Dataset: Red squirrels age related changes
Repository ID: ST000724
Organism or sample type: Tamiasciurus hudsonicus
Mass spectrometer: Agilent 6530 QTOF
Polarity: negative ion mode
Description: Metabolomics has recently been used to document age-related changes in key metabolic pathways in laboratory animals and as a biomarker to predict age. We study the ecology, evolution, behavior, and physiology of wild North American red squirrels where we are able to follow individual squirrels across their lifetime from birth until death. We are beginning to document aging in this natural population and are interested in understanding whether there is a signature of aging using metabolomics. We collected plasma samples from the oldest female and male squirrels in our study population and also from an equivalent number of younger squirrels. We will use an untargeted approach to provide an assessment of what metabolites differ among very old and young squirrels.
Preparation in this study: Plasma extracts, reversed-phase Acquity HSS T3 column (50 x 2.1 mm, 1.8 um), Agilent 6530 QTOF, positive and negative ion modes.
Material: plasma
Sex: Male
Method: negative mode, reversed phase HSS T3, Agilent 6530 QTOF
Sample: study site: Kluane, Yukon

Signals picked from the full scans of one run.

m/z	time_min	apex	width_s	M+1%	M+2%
477.321	21.24	3.9e3	4	34	-
397.257	21.24	2.0e3	4	27	-
467.291	21.24	1.7e3	4	-	-
305.180	21.25	1.8e3	4	-	-
458.312	21.26	5.9e3	5	29	6
413.253	21.26	1.5e3	4	-	-
593.369	21.27	6.3e3	7	38	-
609.364	21.27	2.3e3	5	39	-
283.192	21.27	2.2e3	5	26	-
337.236	21.27	2.2e3	7	26	-
584.356	21.28	4.0e3	4	35	-
621.360	21.28	2.1e3	4	43	23
383.242	21.29	2.3e3	5	-	-
697.379	21.29	1.4e3	5	43	-
351.230	21.29	6.4e3	4	20	40
307.189	21.29	3.6e3	6	20	-
291.196	21.29	1.8e3	3	24	-
229.181	21.30	5.9e3	5	16	-
333.206	21.30	1.8e3	4	25	-
425.248	21.35	6.2e3	4	32	40
269.212	21.35	4.4e3	4	18	-
457.259	21.35	3.9e3	4	-	-
509.276	21.35	3.3e3	3	-	-
395.201	21.37	4.1e3	4	24	-
162.839	21.38	1.5e3	20	-	-
606.341	21.39	1.9e3	17	41	-
560.300	21.39	1.9e3	4	33	-
553.247	21.40	3.3e3	14	41	-
333.136	21.40	1.7e3	13	-	-
160.841	21.40	1.5e3	22	-	-
512.300	21.41	4.8e3	4	35	8
267.147	21.42	2.5e3	17	-	-
536.298	21.42	2.3e3	4	29	-
291.196	21.42	2.0e3	5	-	-
582.341	21.43	4.5e3	4	32	-
266.151	21.44	5.0e3	17	-	-
509.275	21.44	4.7e3	3	38	21
593.369	21.44	5.7e3	4	39	20
269.212	21.44	4.9e3	4	14	-
417.227	21.44	1.9e3	6	-	-
363.218	21.45	3.0e3	7	-	-
267.193	21.45	2.2e3	4	-	-
331.203	21.46	2.9e3	5	-	-
307.202	21.46	1.4e3	5	-	-
636.353	21.47	2.2e3	4	-	-
333.205	21.49	2.7e3	5	-	-
325.237	21.49	2.2e3	5	24	-
608.358	21.51	1.4e3	3	-	-
423.274	21.52	2.9e3	9	-	-
511.291	21.53	8.6e3	4	35	-
637.359	21.53	1.9e3	6	-	-
291.195	21.54	2.9e3	3	-	-
335.219	21.54	1.5e3	8	-	-
102.954	21.54	1.9e3	19	-	-
293.365	21.54	1.5e3	4	-	-
145.926	21.54	1.4e3	27	-	-
775.389	21.55	5.0e3	7	46	-
461.276	21.55	2.9e3	3	24	-
908.548	21.55	2.0e3	10	50	22
315.198	21.56	3.4e3	3	27	-
906.534	21.56	3.0e3	9	54	-
410.194	21.56	2.9e3	6	43	-
269.212	21.57	4.9e3	4	22	-
365.232	21.57	1.5e3	5	34	-
377.270	21.58	4.0e3	17	-	-
467.298	21.59	4.0e3	4	-	-
477.322	21.59	3.7e3	4	41	14
243.196	21.59	4.9e3	4	-	-
339.247	21.59	2.7e3	6	28	-
395.160	21.59	2.3e3	3	-	-
431.203	21.59	2.0e3	4	-	-
420.096	21.59	1.7e3	5	-	-
375.236	21.59	1.6e3	13	-	-
429.191	21.59	1.6e3	5	-	-
414.126	21.59	1.5e3	5	-	-
421.095	21.59	1.5e3	3	-	-
329.189	21.60	8.0e3	7	19	-
337.238	21.60	6.6e3	4	25	-
361.201	21.60	6.5e3	5	19	-
393.140	21.60	2.5e3	4	-	-
351.176	21.60	1.8e3	3	29	-
389.268	21.60	1.5e3	4	-	-
511.292	21.62	6.1e3	4	-	-
555.426	21.63	6.6e3	3	34	-
391.284	21.63	1.7e3	8	-	-
502.272	21.64	6.6e3	4	-	-
504.269	21.64	2.2e3	6	40	-
494.287	21.64	1.6e3	3	-	-
385.199	21.65	4.8e3	4	25	-
580.289	21.65	3.4e3	4	-	-
525.341	21.65	2.5e3	4	38	20
353.190	21.66	5.3e3	4	20	34
515.310	21.66	2.0e3	4	-	-
465.284	21.66	1.5e3	4	-	-
455.246	21.67	2.4e3	8	-	-
475.291	21.68	4.5e3	4	31	-
586.317	21.68	2.7e3	3	32	-
391.280	21.69	2.0e3	2	-	-
271.228	21.69	8.3e3	4	18	-
431.278	21.69	5.2e3	4	37	-
329.190	21.69	5.0e3	4	25	-
361.201	21.69	3.8e3	4	-	-
395.161	21.70	2.1e3	6	-	-
401.193	21.70	1.8e3	3	-	-
272.230	21.70	1.6e3	5	-	-
419.245	21.70	1.5e3	2	-	-
828.540	21.71	5.5e3	3	57	12
630.303	21.71	5.2e3	4	34	-
394.147	21.71	2.6e3	4	-	-
347.202	21.71	2.4e3	4	-	-
620.276	21.71	2.1e3	4	29	36
812.543	21.71	2.1e3	3	48	-
295.380	21.71	1.7e3	7	-	-
269.212	21.72	3.6e3	4	-	-
277.145	21.73	4.5e3	3	21	-
465.316	21.73	2.7e3	6	29	-
341.216	21.73	1.6e3	4	-	-
323.221	21.73	1.6e3	4	-	-
291.195	21.73	1.5e3	4	-	-
481.283	21.74	5.0e3	4	-	-
457.273	21.74	5.0e3	3	-	-
535.324	21.74	2.0e3	3	-	-
381.260	21.75	2.8e3	13	31	-
223.171	21.75	2.2e3	4	-	-
298.156	21.76	1.8e3	22	-	-
538.316	21.77	7.1e3	6	33	15
433.294	21.77	3.1e3	5	-	-
187.133	21.78	5.2e3	3	-	-
299.223	21.78	4.5e3	2	-	-
305.176	21.78	4.3e3	3	31	-
433.299	21.78	3.3e3	6	-	-
407.273	21.78	2.3e3	10	-	-
367.247	21.78	2.1e3	11	-	-
793.436	21.79	1.5e3	4	73	-
687.520	21.79	2.2e3	3	49	-
521.246	21.79	2.0e3	5	-	-
528.276	21.79	2.0e3	3	-	-
487.282	21.79	1.8e3	3	-	-
449.246	21.80	9.2e3	4	-	-
297.153	21.80	8.4e3	21	-	-
482.293	21.80	8.4e3	10	-	-
908.601	21.80	5.3e3	5	56	-
805.559	21.80	4.0e3	2	57	-
527.262	21.80	3.7e3	3	-	-
451.248	21.80	3.1e3	3	-	-
396.217	21.80	2.3e3	7	47	-
491.214	21.80	2.0e3	3	-	-
517.228	21.80	1.8e3	4	-	-
689.533	21.81	3.2e3	3	45	-
711.517	21.81	2.8e3	4	46	-
392.462	21.81	1.5e3	3	-	-
333.218	21.82	8.5e3	9	23	33
770.532	21.82	2.5e3	3	-	-
623.377	21.82	2.5e3	4	38	-
479.329	21.82	1.8e3	10	-	-
355.203	21.83	8.9e3	3	23	32
343.228	21.83	4.7e3	6	29	-
446.228	21.83	2.9e3	4	-	-
377.191	21.83	2.8e3	3	-	-
402.151	21.83	1.8e3	3	-	-
365.231	21.84	7.1e3	7	20	-
477.252	21.84	6.2e3	5	32	-
387.217	21.84	5.9e3	4	30	-
557.441	21.84	3.1e3	3	34	-
576.288	21.84	2.9e3	3	-	-
359.219	21.84	2.1e3	3	-	-
329.125	21.84	1.9e3	3	-	-
380.171	21.84	1.8e3	4	-	-
335.146	21.84	1.7e3	3	-	-
443.248	21.84	1.5e3	2	-	-
377.269	21.84	6.2e3	22	-	-
267.157	21.84	5.4e3	4	17	-
431.249	21.84	3.1e3	2	-	-
299.096	21.84	3.1e3	4	-	-
483.298	21.84	3.0e3	11	30	-
318.069	21.84	2.7e3	3	-	-
550.314	21.84	2.6e3	3	44	-
245.175	21.84	2.5e3	3	-	-
419.157	21.84	2.0e3	3	-	-
465.306	21.84	1.6e3	2	-	-
895.556	21.85	4.2e3	3	60	-
836.541	21.85	3.4e3	4	52	37
328.098	21.85	3.0e3	4	-	-
716.487	21.85	2.8e3	3	52	-
854.552	21.85	2.3e3	3	63	-
397.183	21.86	5.9e3	3	-	-
502.294	21.87	8.1e3	3	27	-
620.276	21.87	6.2e3	4	31	41
634.246	21.87	6.1e3	5	47	17
648.261	21.87	6.0e3	4	36	13
429.194	21.87	5.7e3	3	-	-
313.238	21.87	2.3e3	9	23	-
692.272	21.87	2.1e3	5	51	-
498.269	21.87	1.9e3	3	38	-
688.263	21.87	1.9e3	4	-	-
398.182	21.87	1.4e3	5	-	-
698.291	21.88	4.8e3	4	38	-
812.544	21.88	3.9e3	3	55	-
243.196	21.88	3.1e3	4	17	-
516.286	21.88	2.2e3	3	-	-
